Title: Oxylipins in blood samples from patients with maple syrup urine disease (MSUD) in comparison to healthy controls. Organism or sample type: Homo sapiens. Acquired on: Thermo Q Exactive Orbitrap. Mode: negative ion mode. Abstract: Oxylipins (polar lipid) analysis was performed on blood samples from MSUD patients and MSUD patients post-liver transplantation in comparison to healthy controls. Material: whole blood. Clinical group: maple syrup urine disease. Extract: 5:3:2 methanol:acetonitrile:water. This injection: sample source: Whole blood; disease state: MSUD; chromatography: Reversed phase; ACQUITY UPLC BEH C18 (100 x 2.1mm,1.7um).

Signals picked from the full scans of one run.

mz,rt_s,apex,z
548.336,339,1.1e5,1
784.477,339,1.0e5,1
421.332,339,9.9e4,1
715.368,339,9.7e4,1
620.393,339,8.1e4,1
581.288,339,8.0e4,2
485.348,339,6.3e4,-
367.264,339,5.3e4,-
658.409,339,4.6e4,-
723.372,339,4.5e4,-
565.447,339,4.4e4,-
353.306,339,4.3e4,-
745.504,339,4.2e4,-
454.114,339,4.1e4,-
682.358,339,4.9e4,-
666.397,339,4.8e4,-
554.383,339,3.8e5,1
473.283,339,3.6e5,1
313.078,339,4.6e4,-
562.351,340,3.3e5,1
582.378,340,6.9e4,1
580.362,340,4.9e4,-
499.364,340,4.8e4,1
622.409,340,4.1e4,1
700.384,340,3.8e4,-
710.425,340,1.4e5,1
349.260,340,1.0e5,1
721.467,340,3.8e4,-
299.259,340,2.2e5,1
386.274,341,3.2e5,-
451.343,341,1.3e5,1
540.435,342,7.3e4,1
676.383,342,5.1e4,1
634.409,342,7.7e4,1
409.311,342,7.5e4,1
490.331,342,5.8e4,1
267.233,343,2.7e5,1
590.383,343,1.6e5,1
466.332,343,1.5e5,1
390.269,343,5.1e4,1
393.301,343,3.9e4,-
329.249,343,3.4e5,-
341.270,343,6.4e4,1
413.291,343,5.3e4,-
664.384,344,2.0e5,1
355.265,344,1.1e5,1
692.379,344,8.2e4,1
493.390,344,7.7e4,1
479.374,344,5.1e4,1
365.237,344,4.6e4,1
768.482,344,4.7e4,1
618.414,344,4.2e4,1
632.394,344,4.1e4,1
725.389,344,3.9e4,1
746.499,345,1.8e5,1
772.514,345,1.7e5,1
313.239,345,9.6e4,1
794.498,345,7.4e4,-
448.352,345,7.3e4,-
567.463,345,5.6e4,1
423.348,345,5.5e4,1
435.348,345,5.2e4,1
700.384,345,4.6e4,1
596.335,345,4.6e4,1
766.503,345,3.8e4,1
519.406,345,7.1e4,1
411.348,345,4.3e4,1
690.399,345,3.9e4,1
545.421,345,3.9e4,1
473.364,346,8.2e4,1
596.394,346,6.6e4,1
511.473,346,3.2e5,1
447.348,346,2.6e5,-
678.399,346,2.1e5,1
301.238,346,2.0e5,1
796.514,346,1.8e5,1
770.498,346,1.7e5,1
449.364,346,1.3e5,1
323.220,346,9.0e4,1
355.158,346,7.0e4,1
433.113,346,4.7e4,-
535.304,346,4.7e4,1
587.507,346,4.1e4,1
387.148,346,3.9e4,1
537.489,347,1.6e5,1
573.453,347,2.1e5,1
563.504,347,1.5e5,1
425.364,347,1.4e5,1
437.268,347,1.1e5,1
327.254,347,1.1e5,1
798.529,347,1.1e5,1
521.422,347,4.1e4,1
389.291,348,3.7e5,1
495.406,348,7.5e4,1
501.395,348,4.9e4,1
596.334,348,3.9e4,-
307.264,349,1.8e5,1
575.469,349,1.2e5,1
297.244,349,1.2e5,1
780.519,349,7.8e4,1
